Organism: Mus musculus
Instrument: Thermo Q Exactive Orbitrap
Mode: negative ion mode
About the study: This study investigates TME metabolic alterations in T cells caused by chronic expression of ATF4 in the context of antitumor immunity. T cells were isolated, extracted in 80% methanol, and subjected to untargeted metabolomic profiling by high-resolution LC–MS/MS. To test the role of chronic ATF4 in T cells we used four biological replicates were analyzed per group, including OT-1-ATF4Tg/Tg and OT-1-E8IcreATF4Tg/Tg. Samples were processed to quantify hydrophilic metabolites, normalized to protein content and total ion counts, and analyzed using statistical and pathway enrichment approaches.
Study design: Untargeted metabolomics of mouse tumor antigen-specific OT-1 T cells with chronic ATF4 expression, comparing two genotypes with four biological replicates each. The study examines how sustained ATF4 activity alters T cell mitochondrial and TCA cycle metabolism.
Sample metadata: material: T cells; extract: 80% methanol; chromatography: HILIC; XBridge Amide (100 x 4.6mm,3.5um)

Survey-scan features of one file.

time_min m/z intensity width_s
5.01 61.018 9.9e5 106
5.06 75.009 7.5e5 17
5.09 141.017 4.2e6 53
5.12 65.014 1.1e6 197
5.15 88.041 9.2e5 21
5.15 116.035 7.7e5 12
5.15 434.266 5.4e5 9
5.23 102.020 8.7e5 197
5.26 87.009 2.4e6 17
5.38 88.041 8.9e5 14
5.38 90.028 7.4e5 17
5.49 87.009 2.6e6 31
5.49 60.017 1.8e6 10
5.49 65.014 1.1e6 26
5.49 116.035 7.9e5 20
5.49 74.025 7.3e5 17
5.52 90.028 6.9e5 9
5.57 88.041 8.9e5 12
5.69 60.017 1.9e6 5
5.75 141.017 4.8e6 46
5.77 116.035 9.1e5 48
5.86 65.014 1.0e6 38
5.86 75.009 8.9e5 34
5.89 60.017 2.0e6 24
5.92 89.025 2.5e7 14
5.92 119.035 5.8e6 46
5.92 117.056 9.1e5 29
5.92 102.020 8.5e5 46
6.03 137.036 1.2e6 15
6.03 178.051 6.0e5 17
6.09 130.087 4.2e7 75
6.09 88.041 9.8e5 15
6.09 75.009 8.3e5 21
6.12 116.072 1.4e7 75
6.15 134.895 7.2e5 15
6.20 119.035 5.8e6 33
6.26 197.808 1.3e6 14
6.26 195.811 9.4e5 14
6.26 88.041 8.9e5 9
6.26 162.839 6.8e5 19
6.26 199.805 6.1e5 14
6.29 60.017 1.6e6 9
6.29 74.025 6.4e5 22
6.32 116.036 7.6e5 7
6.32 110.899 6.2e5 12
6.32 140.976 4.6e5 7
6.38 89.025 2.7e7 29
6.38 160.842 6.7e5 19
6.40 87.973 8.0e5 9
6.46 70.946 1.8e6 10
6.49 60.017 1.2e6 7
6.55 70.946 2.4e6 5
6.58 89.025 2.8e7 15
6.66 70.946 3.3e6 10
6.66 144.067 1.2e6 9
6.69 197.973 9.3e5 20
6.69 123.949 5.1e5 20
6.72 140.976 2.6e6 20
6.72 142.973 2.5e6 20
6.72 72.943 2.4e6 20
6.72 195.976 2.1e6 20
6.72 87.973 2.0e6 20
6.72 193.979 1.6e6 20
6.72 89.970 1.3e6 20
6.72 144.970 8.1e5 19
6.72 329.483 5.1e5 19
6.72 125.946 4.9e5 19
6.72 330.481 4.4e5 19
6.75 94.991 2.3e6 31
6.75 164.012 1.7e6 15
6.75 131.035 9.8e5 37
6.77 117.019 3.5e6 36
6.77 158.082 3.4e6 63
6.77 70.946 3.4e6 9
6.77 149.028 1.3e6 72
6.77 105.019 5.2e5 48
6.80 116.035 1.7e6 53
6.80 102.020 1.5e6 79
6.80 144.067 1.4e6 58
6.80 90.028 1.1e6 12
6.80 172.098 8.3e5 84
6.83 142.051 1.7e6 29
6.83 108.902 1.2e6 50
6.83 110.899 7.7e5 36
6.83 115.040 7.2e5 326
6.86 130.051 6.0e5 41
6.89 87.009 1.2e6 14
6.89 133.051 6.3e5 85
6.89 92.928 4.6e5 51
6.92 89.025 4.0e7 19
6.92 75.009 1.3e6 60
6.95 134.895 1.4e6 15
6.95 157.037 5.2e5 10
6.95 132.946 4.6e5 14
7.00 165.019 6.3e5 10
7.03 90.028 1.1e7 8
7.03 89.113 2.1e6 7
7.03 88.936 9.9e5 7
7.03 89.035 7.7e5 7
7.03 89.015 5.2e5 17
